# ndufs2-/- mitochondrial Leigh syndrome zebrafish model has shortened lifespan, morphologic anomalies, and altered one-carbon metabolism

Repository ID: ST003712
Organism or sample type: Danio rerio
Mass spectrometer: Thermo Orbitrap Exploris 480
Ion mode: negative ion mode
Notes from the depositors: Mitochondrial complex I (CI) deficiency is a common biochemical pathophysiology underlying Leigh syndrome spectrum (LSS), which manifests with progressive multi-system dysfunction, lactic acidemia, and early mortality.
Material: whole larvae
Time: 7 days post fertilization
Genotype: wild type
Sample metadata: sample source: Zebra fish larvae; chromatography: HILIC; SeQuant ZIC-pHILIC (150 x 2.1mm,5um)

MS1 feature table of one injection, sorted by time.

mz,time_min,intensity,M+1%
187.025,9.64,2.2e5,-
158.924,9.64,1.9e5,-
176.936,9.64,1.8e5,-
236.993,9.64,1.4e5,-
264.973,9.64,1.4e5,-
161.009,9.64,1.1e5,-
89.025,9.67,1.9e6,-
543.945,9.67,1.7e6,13
305.069,9.67,4.9e5,-
583.967,9.67,4.0e5,-
506.009,9.67,4.0e5,-
152.003,9.67,3.6e5,-
547.958,9.67,3.0e5,-
227.998,9.67,2.9e5,-
146.025,9.67,2.7e5,-
792.450,9.67,2.5e5,-
1072.911,9.67,1.9e5,-
618.933,9.67,1.8e5,-
254.959,9.67,1.2e5,-
402.996,9.69,1.6e6,9
195.993,9.69,8.6e5,-
124.008,9.69,5.4e5,-
305.571,9.69,3.3e5,-
241.980,9.69,3.3e5,-
346.056,9.69,2.5e5,-
257.240,9.69,2.0e5,-
1064.918,9.69,1.7e5,-
546.943,9.69,1.4e5,-
318.981,9.69,1.1e5,-
587.998,9.71,2.3e5,-
587.939,9.71,1.7e5,-
156.031,9.71,1.4e5,-
135.051,9.71,1.2e5,-
513.975,9.71,1.2e5,-
117.020,9.74,1.5e6,-
209.031,9.74,8.0e5,-
426.013,9.74,7.4e5,-
241.058,9.74,3.4e5,-
113.000,9.74,3.3e5,-
285.271,9.74,2.4e5,-
663.892,9.74,2.1e5,-
135.020,9.74,1.4e5,-
1087.535,9.74,1.3e5,106
234.099,9.74,1.2e5,-
143.037,9.74,1.1e5,-
185.155,9.74,1.1e5,-
823.051,9.76,5.5e5,71
338.067,9.76,4.2e5,-
259.014,9.76,3.0e5,-
834.038,9.76,2.7e5,53
549.953,9.76,2.4e5,-
565.929,9.76,2.2e5,-
325.005,9.76,1.9e5,-
635.014,9.76,1.8e5,-
308.979,9.76,1.2e5,-
297.281,9.76,1.0e5,-
569.552,9.78,1.4e6,45
620.021,9.78,1.0e6,22
146.046,9.78,7.6e5,-
190.036,9.78,3.8e5,-
103.004,9.78,3.7e5,-
616.248,9.78,2.6e5,-
611.129,9.78,1.7e5,-
402.982,9.78,1.4e5,-
611.159,9.78,1.2e5,-
1118.143,9.81,3.1e5,37
618.541,9.81,2.0e5,-
577.541,9.81,1.2e5,-
842.029,9.81,1.2e5,-
314.966,9.81,1.2e5,-
824.553,9.81,1.1e5,-
173.119,9.81,1.0e5,-
649.102,9.83,9.7e5,20
149.010,9.83,7.5e5,-
709.123,9.83,1.9e5,-
406.093,9.83,1.8e5,-
272.089,9.83,1.5e5,-
588.531,9.83,1.4e5,58
731.105,9.83,1.3e5,-
255.238,9.83,1.2e5,-
591.534,9.83,1.2e5,-
170.997,9.83,1.1e5,-
306.067,9.86,6.2e5,22
306.077,9.86,6.2e5,-
118.999,9.86,5.5e5,-
655.110,9.86,3.1e5,-
671.084,9.86,2.8e5,-
343.995,9.86,2.4e5,-
580.543,9.86,2.1e5,71
379.136,9.86,2.0e5,-
321.047,9.86,1.3e5,-
124.002,9.86,1.1e5,-
747.079,9.86,1.0e5,-
117.020,9.88,1.3e6,-
136.008,9.88,2.9e5,-
218.013,9.88,2.3e5,-
181.001,9.88,2.3e5,-
189.041,9.88,1.1e5,-
156.991,9.90,7.0e5,-
217.980,9.90,3.4e5,-
116.036,9.90,2.1e5,-
236.989,9.90,2.0e5,-
235.004,9.90,1.8e5,-
554.124,9.90,1.5e5,-
389.292,9.90,1.4e5,-
154.018,9.90,1.1e5,-
266.035,9.93,1.8e5,-
254.914,9.93,1.6e5,-
239.962,9.93,1.2e5,-
262.964,9.95,1.0e6,-
588.076,9.95,8.0e5,21
174.947,9.95,4.5e5,-
165.041,9.95,4.4e5,-
402.012,9.95,4.0e5,-
198.992,9.95,2.1e5,-
323.038,9.95,2.0e5,-
663.905,9.95,1.4e5,-
312.008,9.95,1.1e5,-
226.997,9.95,1.0e5,-
168.982,9.98,8.2e5,-
313.005,9.98,4.6e5,-
340.941,9.98,3.4e5,-
390.982,9.98,2.1e5,-
234.914,9.98,1.8e5,-
252.925,9.98,1.6e5,-
647.931,9.98,1.5e5,-
246.992,9.98,1.5e5,-
166.976,9.98,1.3e5,-
217.084,9.98,1.2e5,-
372.971,9.98,1.2e5,-
221.991,9.98,1.1e5,-
88.988,10.00,1.2e6,-
194.906,10.00,7.7e5,-
172.958,10.00,5.6e5,-
294.994,10.00,2.2e5,-
244.953,10.00,1.7e5,-
272.884,10.00,1.7e5,-
173.010,10.00,1.4e5,-
216.929,10.00,1.1e5,-
309.010,10.00,1.1e5,-
226.942,10.02,3.3e5,-
275.089,10.02,2.8e5,-
288.960,10.02,2.1e5,-
366.937,10.02,1.3e5,-
112.052,10.05,2.1e6,-
155.002,10.05,1.3e6,7
262.954,10.05,4.2e5,-
281.016,10.05,2.2e5,-
167.021,10.05,1.1e5,-
351.057,10.07,1.7e6,10
366.928,10.07,5.8e5,-
209.976,10.07,5.0e5,-
348.917,10.07,3.5e5,-
206.968,10.07,2.5e5,-
198.955,10.07,2.1e5,-
132.995,10.07,2.1e5,-
158.010,10.07,1.6e5,-
232.010,10.07,1.3e5,-
617.954,10.07,1.1e5,-
270.940,10.10,1.7e6,-
303.084,10.10,1.1e6,15
287.954,10.10,1.0e6,-
289.950,10.10,3.9e5,-
269.943,10.10,3.8e5,-
274.982,10.10,3.2e5,-
189.022,10.10,2.7e5,-
290.947,10.10,2.5e5,-
186.965,10.10,2.2e5,-
228.922,10.10,2.0e5,-
208.938,10.10,1.9e5,-
304.936,10.10,1.4e5,-
284.912,10.10,1.2e5,-
401.051,10.12,1.9e6,-
174.938,10.12,1.2e6,-
180.982,10.12,1.0e6,-
220.940,10.12,8.4e5,-
285.073,10.12,5.4e5,14
284.949,10.12,1.7e5,-
641.913,10.12,1.4e5,-
465.983,10.12,1.0e5,-
207.993,10.14,8.1e5,-
709.114,10.14,3.1e5,-
91.030,10.14,1.1e5,-
415.094,10.14,1.0e5,-
232.884,10.17,2.0e6,-
118.942,10.17,3.6e5,-
603.957,10.17,2.7e5,-
259.840,10.17,2.2e5,-
338.855,10.17,1.2e5,-
576.759,10.17,1.1e5,-
134.916,10.17,1.0e5,-
176.917,10.19,1.9e6,-
195.927,10.19,1.5e6,-
336.860,10.19,1.1e6,-
625.927,10.19,7.2e5,-
352.833,10.19,6.7e5,-
218.906,10.19,5.2e5,-
254.895,10.19,5.0e5,-
456.809,10.19,4.5e5,-
605.074,10.19,3.4e5,-
488.757,10.19,2.8e5,-
450.801,10.19,2.0e5,-
178.913,10.19,1.9e5,-
723.894,10.19,1.8e5,-
234.882,10.19,1.8e5,-
608.707,10.19,1.6e5,-
200.987,10.19,1.5e5,-
198.928,10.19,1.5e5,-
474.779,10.19,1.4e5,-
218.886,10.19,1.3e5,-
330.843,10.19,1.2e5,-
745.877,10.19,1.2e5,-
416.023,10.19,1.0e5,-
843.844,10.19,1.0e5,-
89.025,10.22,1.9e6,-
97.960,10.22,8.0e5,-
472.783,10.22,5.3e5,-
236.884,10.22,4.7e5,-
314.878,10.22,4.3e5,-
178.964,10.22,3.1e5,-
314.865,10.22,2.8e5,-
198.920,10.22,2.8e5,-
145.051,10.22,2.0e5,-
592.732,10.22,1.9e5,-
234.880,10.22,1.7e5,-
276.877,10.22,1.6e5,-
330.852,10.22,1.6e5,-
213.186,10.22,1.6e5,-
175.937,10.22,1.4e5,-
178.951,10.22,1.4e5,-
492.880,10.22,1.2e5,-
127.004,10.22,1.2e5,-
226.778,10.22,1.2e5,-
292.896,10.22,1.1e5,-
368.807,10.22,1.1e5,-
628.804,10.22,1.1e5,-
434.827,10.22,1.1e5,-
196.886,10.24,4.5e5,-
724.021,10.24,1.9e5,-
122.025,10.24,1.9e5,-
702.039,10.24,1.6e5,-
308.049,10.24,1.0e5,-
137.025,10.24,1.0e5,-
195.927,10.26,1.6e6,-
450.973,10.26,2.5e5,-
204.999,10.26,1.5e5,-
232.083,10.26,1.2e5,-
236.939,10.26,1.0e5,-
353.005,10.29,1.1e6,7
140.967,10.29,2.1e5,-
218.945,10.29,1.8e5,-
238.892,10.29,1.8e5,-
175.999,10.29,1.6e5,-
254.866,10.29,1.4e5,-
210.992,10.29,1.0e5,-
176.934,10.29,1.0e5,-
387.036,10.31,1.2e6,9
252.915,10.31,9.6e5,-
288.988,10.31,3.5e5,-
216.919,10.31,2.5e5,-
253.014,10.31,2.2e5,-
210.973,10.31,1.9e5,-
200.946,10.31,1.7e5,-
282.996,10.31,1.7e5,-
254.904,10.31,1.6e5,64
330.893,10.31,1.3e5,-
165.020,10.34,1.8e6,-
289.068,10.34,8.6e5,12
271.058,10.34,4.1e5,-
389.051,10.34,3.1e5,-
270.926,10.34,2.8e5,-
380.990,10.34,2.4e5,-
191.017,10.34,2.2e5,-
359.041,10.34,1.6e5,-
292.050,10.34,1.4e5,-
348.903,10.34,1.1e5,-
264.019,10.34,1.1e5,-
180.982,10.36,1.6e6,4
504.944,10.36,1.0e6,17
373.975,10.36,1.5e5,-
283.023,10.38,1.0e6,-
602.899,10.38,2.3e5,24
640.867,10.38,1.6e5,-
624.903,10.38,1.1e5,-
252.961,10.41,3.2e5,-
442.018,10.41,3.0e5,-
273.011,10.41,1.8e5,-
505.461,10.41,1.7e5,43
522.942,10.41,1.7e5,-
483.959,10.41,1.6e5,-
618.886,10.41,1.5e5,-
217.017,10.41,1.3e5,-
273.966,10.41,9.9e4,-
248.974,10.43,2.0e6,-
281.973,10.43,1.8e6,-
201.026,10.43,1.6e6,11
273.465,10.43,1.0e6,-
293.998,10.43,7.8e5,8
520.918,10.43,7.7e5,-
217.004,10.43,7.3e5,-
371.975,10.43,5.3e5,-
602.910,10.43,4.8e5,-
586.935,10.43,4.5e5,22
266.901,10.43,4.3e5,-
184.011,10.43,3.5e5,15
252.463,10.43,2.7e5,39
450.949,10.43,2.6e5,-
526.914,10.43,2.5e5,-
624.892,10.43,2.5e5,-
214.969,10.43,2.0e5,-
274.464,10.43,1.6e5,-
515.929,10.43,1.2e5,-
403.556,10.43,1.1e5,-
604.906,10.43,1.0e5,-
504.944,10.46,1.7e6,-
155.002,10.46,1.3e6,-
359.003,10.46,1.2e6,9
504.932,10.46,7.0e5,13
493.947,10.46,6.7e5,36
176.927,10.46,3.0e5,-
282.972,10.46,2.8e5,-
275.018,10.46,2.8e5,-
542.929,10.46,2.3e5,-
252.464,10.46,2.1e5,52
580.931,10.46,2.0e5,-
282.473,10.46,1.8e5,-
269.951,10.46,1.7e5,-
392.904,10.46,1.5e5,-
169.000,10.46,1.5e5,-
221.067,10.46,1.1e5,-
334.958,10.48,1.1e6,7
187.025,10.48,7.7e5,-
266.901,10.48,7.5e5,-
143.035,10.48,3.1e5,-
526.926,10.48,2.9e5,-
542.900,10.48,2.8e5,-
240.978,10.48,2.7e5,28
191.025,10.48,1.8e5,-
602.921,10.48,1.5e5,-
191.015,10.48,1.2e5,-
193.024,10.50,1.0e6,-
191.023,10.50,6.0e5,-
246.062,10.50,4.6e5,-
322.931,10.50,4.2e5,-
226.942,10.50,4.1e5,-
283.014,10.50,3.1e5,-
148.965,10.50,1.7e5,-
156.937,10.50,1.6e5,-
99.045,10.50,1.1e5,-
202.029,10.50,1.0e5,-
244.953,10.53,1.3e6,-
228.052,10.53,1.3e5,-
191.025,10.53,1.3e5,-
211.003,10.57,1.6e5,-
255.237,10.57,1.1e5,-
304.062,10.60,7.3e5,12
272.973,10.60,3.6e5,-
493.455,10.60,2.3e5,-
503.948,10.60,1.7e5,50
210.008,10.60,1.3e5,-
461.003,10.60,1.3e5,-
563.969,10.62,1.3e6,16
402.012,10.62,8.1e5,11
291.084,10.62,7.7e5,12
744.086,10.62,7.6e5,27
503.960,10.62,7.2e5,11
251.470,10.62,3.8e5,-
585.951,10.62,3.1e5,-
601.925,10.62,2.1e5,-
400.991,10.62,2.1e5,-
525.942,10.62,2.0e5,-
247.047,10.62,2.0e5,-
281.981,10.62,1.8e5,-
766.068,10.62,1.7e5,-
281.983,10.62,1.6e5,-
492.963,10.62,1.2e5,-
623.920,10.62,1.1e5,-
579.947,10.62,1.0e5,-
181.014,10.62,1.0e5,-
112.052,10.65,1.8e6,-
154.966,10.65,7.6e5,-
371.539,10.65,6.2e5,24
149.010,10.65,4.5e5,-
519.934,10.65,3.1e5,-
282.480,10.65,2.8e5,-
303.459,10.65,1.3e5,-
623.907,10.65,1.2e5,-
300.459,10.65,1.0e5,-
535.086,10.67,9.5e5,33
385.017,10.67,6.2e5,10
541.916,10.67,1.7e5,-
122.025,10.69,1.6e5,-
337.036,10.69,1.4e5,-
404.132,10.69,1.3e5,-
141.017,10.72,1.4e6,-
386.034,10.72,8.8e5,13
174.041,10.72,6.8e5,8
179.015,10.72,5.8e5,-
219.052,10.72,5.7e5,-
249.062,10.72,2.8e5,-
